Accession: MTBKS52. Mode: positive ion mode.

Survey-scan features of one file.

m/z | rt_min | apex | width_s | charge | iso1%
241.887 | 0.06 | 1.5e1 | 3 | - | -
258.884 | 0.08 | 1.7e1 | 3 | - | -
145.932 | 0.09 | 3.7e1 | 22 | - | -
115.963 | 0.14 | 1.1e1 | 11 | - | -
143.960 | 0.20 | 2.1e1 | 6 | - | -
139.964 | 0.26 | 1.9e1 | 10 | - | -
159.965 | 0.27 | 1.1e1 | 5 | - | -
258.885 | 0.28 | 1.2e1 | 5 | - | -
114.972 | 0.30 | 1.2e1 | 11 | - | -
107.950 | 0.33 | 1.1e1 | 5 | - | -
186.960 | 0.35 | 3.3e1 | 8 | - | -
182.962 | 0.35 | 1.2e1 | 7 | - | -
128.952 | 0.36 | 4.9e1 | 20 | - | -
112.956 | 0.36 | 1.2e1 | 4 | - | -
135.945 | 0.37 | 1.2e1 | 9 | - | -
143.963 | 0.41 | 2.3e1 | 5 | - | -
130.967 | 0.42 | 5.4e1 | 20 | - | -
114.972 | 0.42 | 1.1e1 | 8 | - | -
139.963 | 0.47 | 1.5e1 | 8 | - | -
118.948 | 0.47 | 1.2e1 | 11 | - | -
117.936 | 0.58 | 2.2e1 | 5 | - | -
142.961 | 0.59 | 1.8e1 | 7 | - | -
145.937 | 0.60 | 2.8e1 | 7 | - | -
241.885 | 0.60 | 1.0e1 | 4 | - | -
154.965 | 0.61 | 9.9e0 | 5 | - | -
114.970 | 0.62 | 1.5e1 | 6 | - | -
258.888 | 0.64 | 1.5e1 | 7 | - | -
143.961 | 0.65 | 2.5e1 | 3 | - | -
146.163 | 0.68 | 6.6e1 | 5 | - | -
146.168 | 0.69 | 5.9e1 | 5 | - | -
100.025 | 0.70 | 4.3e1 | 4 | - | -
152.039 | 0.70 | 3.9e1 | 3 | - | -
613.882 | 0.71 | 6.5e1 | 2 | - | -
610.883 | 0.71 | 6.1e1 | 4 | - | -
300.899 | 0.71 | 5.5e1 | 4 | - | -
701.793 | 0.71 | 5.4e1 | 3 | - | -
584.898 | 0.71 | 4.6e1 | 3 | - | -
870.825 | 0.71 | 3.7e1 | 4 | - | -
110.317 | 0.71 | 3.0e1 | 3 | - | -
115.989 | 0.71 | 3.0e1 | 6 | - | -
530.868 | 0.71 | 2.9e1 | 3 | - | -
470.912 | 0.71 | 2.2e1 | 3 | - | -
699.861 | 0.71 | 2.0e1 | 4 | - | -
328.894 | 0.71 | 2.0e1 | 3 | - | -
156.019 | 0.71 | 1.6e1 | 4 | - | -
525.897 | 0.72 | 6.6e1 | 3 | - | -
556.866 | 0.72 | 5.5e1 | 3 | - | -
611.880 | 0.72 | 5.4e1 | 4 | - | -
256.944 | 0.72 | 5.4e1 | 4 | - | -
755.855 | 0.72 | 5.2e1 | 3 | - | -
529.875 | 0.72 | 4.7e1 | 2 | - | -
614.873 | 0.72 | 4.7e1 | 4 | - | -
754.858 | 0.72 | 4.7e1 | 4 | - | -
785.823 | 0.72 | 3.8e1 | 4 | - | -
482.853 | 0.72 | 3.7e1 | 3 | - | -
753.853 | 0.72 | 3.5e1 | 2 | - | -
569.849 | 0.72 | 2.7e1 | 3 | - | -
130.018 | 0.72 | 2.4e1 | 4 | - | -
110.264 | 0.72 | 1.8e1 | 3 | - | -
498.907 | 0.73 | 5.7e1 | 4 | - | -
452.893 | 0.73 | 5.7e1 | 3 | - | -
443.872 | 0.73 | 3.8e1 | 3 | - | -
869.838 | 0.73 | 3.4e1 | 4 | - | -
116.986 | 0.73 | 2.8e1 | 4 | - | -
105.005 | 0.73 | 2.0e1 | 4 | - | -
367.869 | 0.73 | 1.9e1 | 3 | - | -
215.917 | 0.74 | 4.5e1 | 2 | - | -
496.918 | 0.74 | 4.4e1 | 4 | - | -
512.780 | 0.78 | 3.3e1 | 4 | - | -
1200.441 | 0.79 | 6.4e1 | 4 | - | -
972.505 | 0.79 | 6.2e1 | 2 | - | -
1117.468 | 0.79 | 4.7e1 | 2 | - | -
131.053 | 0.85 | 5.9e1 | 4 | - | -
298.994 | 0.85 | 2.8e1 | 4 | - | -
249.036 | 0.90 | 6.2e1 | 4 | - | -
826.856 | 0.90 | 1.3e1 | 4 | - | -
111.045 | 0.92 | 5.1e1 | 2 | - | -
264.021 | 0.92 | 3.9e1 | 3 | - | -
1189.419 | 0.94 | 4.7e1 | 3 | - | -
651.239 | 0.94 | 4.3e1 | 3 | - | -
115.037 | 0.94 | 2.8e1 | 3 | - | -
868.265 | 0.95 | 6.7e1 | 3 | - | -
618.235 | 0.95 | 6.5e1 | 3 | - | -
1750.043 | 0.95 | 5.7e1 | 3 | 1 | 62
432.170 | 0.95 | 5.2e1 | 3 | - | -
112.053 | 0.95 | 5.2e1 | 2 | - | -
1210.397 | 0.95 | 3.5e1 | 3 | - | -
381.551 | 0.95 | 3.0e1 | 4 | - | -
696.725 | 0.95 | 2.8e1 | 4 | - | -
1569.486 | 0.95 | 2.7e1 | 3 | - | -
383.533 | 0.95 | 2.4e1 | 4 | - | -
475.179 | 0.95 | 2.1e1 | 6 | - | -
558.087 | 0.96 | 6.2e1 | 4 | - | -
1579.473 | 0.96 | 5.7e1 | 3 | - | -
337.088 | 0.96 | 5.3e1 | 3 | - | -
462.185 | 0.96 | 5.3e1 | 4 | - | -
712.694 | 0.96 | 4.6e1 | 3 | 2 | 109
261.038 | 0.96 | 4.4e1 | 4 | - | -
134.046 | 0.96 | 3.9e1 | 6 | - | -
525.660 | 0.96 | 3.5e1 | 4 | - | -
